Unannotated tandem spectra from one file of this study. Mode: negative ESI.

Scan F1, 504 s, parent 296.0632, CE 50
MZ,I(rel)
58.9953,0.13
73.0109,0.21
78.9582,0.03
82.9953,0.12
96.9593,0.11
101.0059,1.00
102.0091,0.03
118.0290,0.03
119.0165,0.09
152.9168,0.03
160.0397,0.04
182.0217,0.02
223.9565,0.02
249.9359,0.03

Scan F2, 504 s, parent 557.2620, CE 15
MZ,I(rel)
270.9918,0.01
488.9335,0.01
557.2604,1.00

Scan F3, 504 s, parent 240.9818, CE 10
MZ,I(rel)
161.0244,0.29
240.9815,1.00

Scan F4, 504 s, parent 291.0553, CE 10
MZ,I(rel)
211.0612,0.01
223.0468,0.01
227.0360,0.01
291.0546,1.00

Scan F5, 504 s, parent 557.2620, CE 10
MZ,I(rel)
557.2604,1.00

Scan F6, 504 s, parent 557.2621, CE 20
MZ,I(rel)
270.9918,0.01
275.0233,0.01
297.0047,0.01
557.2606,1.00

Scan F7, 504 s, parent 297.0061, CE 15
MZ,I(rel)
113.0242,0.01
166.9242,0.01
297.0053,1.00

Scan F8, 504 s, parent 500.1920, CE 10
MZ,I(rel)
297.0053,0.01
432.2031,0.14
500.1906,1.00

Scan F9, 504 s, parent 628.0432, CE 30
MZ,I(rel)
100.0039,0.20
149.0607,0.06
250.0723,1.00
275.0233,0.19
297.0053,0.24
330.0292,0.77
352.0112,0.02

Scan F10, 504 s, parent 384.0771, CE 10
MZ,I(rel)
216.9812,0.01
384.0762,1.00

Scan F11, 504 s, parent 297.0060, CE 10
MZ,I(rel)
297.0053,1.00
297.0441,0.01
297.1472,0.01
297.2439,0.01

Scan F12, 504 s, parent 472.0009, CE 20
MZ,I(rel)
96.9589,0.21
100.9323,0.05
116.9273,0.42
142.9430,0.06
154.9431,0.06
184.9535,0.09
198.9330,0.06
212.9486,0.07
230.9588,0.42
256.9387,0.12
274.9489,0.35
428.0101,1.00
429.0130,0.14
472.0003,0.72

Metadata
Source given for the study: Homo sapiens
Project: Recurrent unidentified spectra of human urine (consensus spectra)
